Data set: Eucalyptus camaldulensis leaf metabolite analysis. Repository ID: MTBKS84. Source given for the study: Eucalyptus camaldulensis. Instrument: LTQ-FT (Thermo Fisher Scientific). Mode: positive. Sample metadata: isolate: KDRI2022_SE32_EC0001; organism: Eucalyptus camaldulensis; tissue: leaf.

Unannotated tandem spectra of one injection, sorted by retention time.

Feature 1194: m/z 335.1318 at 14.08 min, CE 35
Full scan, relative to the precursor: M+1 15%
{173.0653 <1.000>}

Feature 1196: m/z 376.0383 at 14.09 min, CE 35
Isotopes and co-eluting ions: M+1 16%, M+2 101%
{307.9635 <1.000>}

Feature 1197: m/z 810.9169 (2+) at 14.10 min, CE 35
{665.8618 <0.097> 666.4800 <0.067> 679.7972 <0.267> 680.4927 <0.275> 722.3492 <0.060> 722.9698 <0.082> 727.6705 <0.042> 736.5659 <1.000> 737.5377 <0.108> 788.0731 <0.189> 793.1822 <0.071> 801.6937 <0.044> 1065.4900 <0.066> 1066.5011 <0.045> 1164.5166 <0.206> 1165.5171 <0.080> 1221.5835 <0.066> 1222.5879 <0.042>}

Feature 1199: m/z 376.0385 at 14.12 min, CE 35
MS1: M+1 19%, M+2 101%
{307.9810 <1.000>}

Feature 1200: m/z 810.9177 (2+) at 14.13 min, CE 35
{666.0725 <0.164> 680.0734 <0.492> 680.9891 <0.053> 722.6567 <0.132> 727.6749 <0.051> 736.6049 <1.000> 737.5201 <0.082> 788.1799 <0.181> 793.5201 <0.102> 994.4221 <0.036> 995.4150 <0.032> 1065.4410 <0.068> 1164.5046 <0.160> 1165.5674 <0.092> 1221.5435 <0.074> 1222.6011 <0.038>}

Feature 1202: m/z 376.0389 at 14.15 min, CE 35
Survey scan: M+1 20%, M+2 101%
{307.9421 <1.000>}

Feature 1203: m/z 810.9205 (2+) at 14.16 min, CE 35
{666.1065 <0.111> 680.0187 <0.532> 680.9064 <0.075> 722.6006 <0.128> 728.0339 <0.047> 736.5911 <1.000> 737.3945 <0.115> 788.1094 <0.183> 788.9957 <0.033> 793.1705 <0.067> 801.9781 <0.034> 994.4165 <0.035> 1065.4937 <0.074> 1066.5063 <0.037> 1164.5618 <0.190> 1165.6265 <0.087> 1221.5212 <0.069> 1222.5649 <0.045>}

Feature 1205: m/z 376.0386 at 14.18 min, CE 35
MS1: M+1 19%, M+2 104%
{307.9619 <1.000>}

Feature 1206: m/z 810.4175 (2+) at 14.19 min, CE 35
{666.0826 <0.139> 680.0528 <0.532> 681.0649 <0.057> 722.4055 <0.079> 723.0436 <0.078> 727.7537 <0.040> 736.5618 <1.000> 737.4166 <0.131> 788.0945 <0.186> 793.5592 <0.066> 801.7089 <0.043> 994.4543 <0.040> 1065.4624 <0.083> 1066.4702 <0.038> 1164.5044 <0.197> 1165.5427 <0.098> 1221.5016 <0.075> 1222.5776 <0.046>}

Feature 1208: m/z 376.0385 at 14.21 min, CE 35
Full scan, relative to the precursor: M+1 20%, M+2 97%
{307.9738 <1.000>}

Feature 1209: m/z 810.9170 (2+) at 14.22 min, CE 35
{666.1078 <0.266> 679.8077 <0.585> 680.4461 <0.469> 722.3643 <0.145> 723.0496 <0.123> 727.7234 <0.096> 736.3312 <1.000> 736.9586 <0.956> 787.8753 <0.181> 788.5300 <0.183> 793.1135 <0.118> 994.4492 <0.081> 1065.4783 <0.135> 1066.4835 <0.075> 1164.5046 <0.298> 1165.5142 <0.191> 1221.5394 <0.123> 1222.5847 <0.089>}

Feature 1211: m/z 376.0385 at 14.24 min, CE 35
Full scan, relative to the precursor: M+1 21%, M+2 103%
{307.9832 <1.000>}

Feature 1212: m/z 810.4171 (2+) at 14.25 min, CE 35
{666.0745 <0.141> 680.0506 <0.514> 722.4021 <0.086> 723.0360 <0.078> 727.6497 <0.052> 736.5668 <1.000> 737.4500 <0.067> 787.8521 <0.130> 788.5703 <0.092> 793.2385 <0.079> 801.6413 <0.041> 994.3864 <0.049> 1065.4302 <0.078> 1066.4805 <0.044> 1164.5220 <0.174> 1165.5308 <0.089> 1221.5530 <0.064> 1222.5762 <0.043>}

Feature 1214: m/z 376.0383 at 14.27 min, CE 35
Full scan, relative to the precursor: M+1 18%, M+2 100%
{307.9971 <1.000>}

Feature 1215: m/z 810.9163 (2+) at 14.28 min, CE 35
{666.0775 <0.153> 679.7940 <0.299> 680.4666 <0.257> 722.6360 <0.152> 727.7114 <0.042> 736.5858 <1.000> 737.4833 <0.093> 788.0986 <0.187> 793.1525 <0.068> 801.7431 <0.035> 994.5078 <0.037> 1065.4919 <0.077> 1066.4946 <0.043> 1164.5378 <0.171> 1165.5631 <0.085> 1221.6001 <0.079> 1222.6230 <0.046>}

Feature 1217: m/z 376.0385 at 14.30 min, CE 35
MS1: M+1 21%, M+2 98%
{307.9688 <1.000>}

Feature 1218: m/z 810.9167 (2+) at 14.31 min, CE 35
{666.0532 <0.146> 679.8499 <0.344> 680.5196 <0.263> 722.6006 <0.144> 727.7111 <0.043> 736.5696 <1.000> 737.4682 <0.085> 787.8777 <0.099> 788.6130 <0.094> 793.1697 <0.073> 794.0456 <0.035> 994.4526 <0.041> 1065.5066 <0.076> 1066.5568 <0.038> 1164.5256 <0.176> 1165.5173 <0.097> 1221.5846 <0.083> 1222.6465 <0.043>}

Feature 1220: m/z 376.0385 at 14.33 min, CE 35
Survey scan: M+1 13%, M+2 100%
{307.9583 <1.000>}

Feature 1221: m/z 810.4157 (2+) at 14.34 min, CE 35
{666.1024 <0.145> 680.0481 <0.511> 680.9714 <0.038> 722.6238 <0.147> 727.9741 <0.053> 736.5925 <1.000> 737.4543 <0.078> 788.0647 <0.182> 792.7796 <0.032> 793.5994 <0.076> 801.6882 <0.037> 994.4326 <0.037> 1065.4990 <0.077> 1066.4929 <0.035> 1164.5342 <0.178> 1165.5854 <0.086> 1221.5647 <0.079> 1222.6294 <0.045>}

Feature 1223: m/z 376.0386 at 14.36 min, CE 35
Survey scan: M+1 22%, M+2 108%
{307.9616 <1.000>}

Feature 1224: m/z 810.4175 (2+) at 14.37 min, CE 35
{666.0766 <0.226> 679.7916 <0.557> 680.4719 <0.454> 722.6213 <0.250> 727.7009 <0.090> 736.3278 <1.000> 736.9703 <0.885> 787.8630 <0.194> 788.5506 <0.154> 793.2308 <0.132> 793.9814 <0.057> 994.3972 <0.066> 1065.4323 <0.148> 1066.4678 <0.070> 1164.5347 <0.300> 1165.5895 <0.159> 1221.5630 <0.118> 1222.5597 <0.065>}

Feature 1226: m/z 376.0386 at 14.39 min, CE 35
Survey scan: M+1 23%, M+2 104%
{307.9499 <1.000>}

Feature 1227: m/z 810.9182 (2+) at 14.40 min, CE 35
{666.0909 <0.215> 680.0323 <0.792> 680.9315 <0.083> 722.3770 <0.145> 723.0429 <0.129> 727.7328 <0.084> 736.3604 <1.000> 737.0182 <0.718> 787.8469 <0.172> 788.5793 <0.204> 793.1512 <0.133> 794.0245 <0.078> 994.4356 <0.065> 1065.4203 <0.146> 1164.5580 <0.281> 1165.5386 <0.155> 1221.5468 <0.131> 1222.5809 <0.071>}

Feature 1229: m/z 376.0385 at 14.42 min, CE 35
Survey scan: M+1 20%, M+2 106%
{307.9893 <1.000>}

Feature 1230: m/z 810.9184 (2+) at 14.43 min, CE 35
{665.8640 <0.148> 666.5767 <0.098> 679.8224 <0.484> 680.4819 <0.413> 722.6133 <0.254> 727.7502 <0.087> 736.3763 <1.000> 737.0269 <0.809> 788.0829 <0.316> 793.2734 <0.123> 793.9379 <0.057> 994.4726 <0.058> 1065.4354 <0.112> 1066.4452 <0.061> 1164.5115 <0.251> 1165.5573 <0.155> 1221.5122 <0.128> 1222.6071 <0.077>}

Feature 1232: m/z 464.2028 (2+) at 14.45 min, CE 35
{242.1791 <0.160> 353.0742 <1.000> 447.2411 <0.051>}

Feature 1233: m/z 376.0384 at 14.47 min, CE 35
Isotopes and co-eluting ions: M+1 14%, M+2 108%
{307.9594 <1.000>}

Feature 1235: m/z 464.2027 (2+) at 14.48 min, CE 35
{242.2104 <0.144> 353.0553 <1.000>}

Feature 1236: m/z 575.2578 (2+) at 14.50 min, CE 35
{353.0223 <0.179> 393.2493 <0.184> 395.1410 <0.192> 413.1675 <0.622> 427.2528 <0.209> 450.2361 <0.223> 507.1009 <0.212> 515.2573 <0.478> 528.9560 <1.000> 531.1977 <0.204> 539.9526 <0.185> 545.9377 <0.253> 553.9373 <0.252> 557.0190 <0.541> 557.6497 <0.211> 558.3467 <0.475> 562.3814 <0.218> 566.5191 <0.346>}

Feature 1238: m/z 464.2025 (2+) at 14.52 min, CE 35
{242.1315 <0.154> 353.1368 <1.000>}
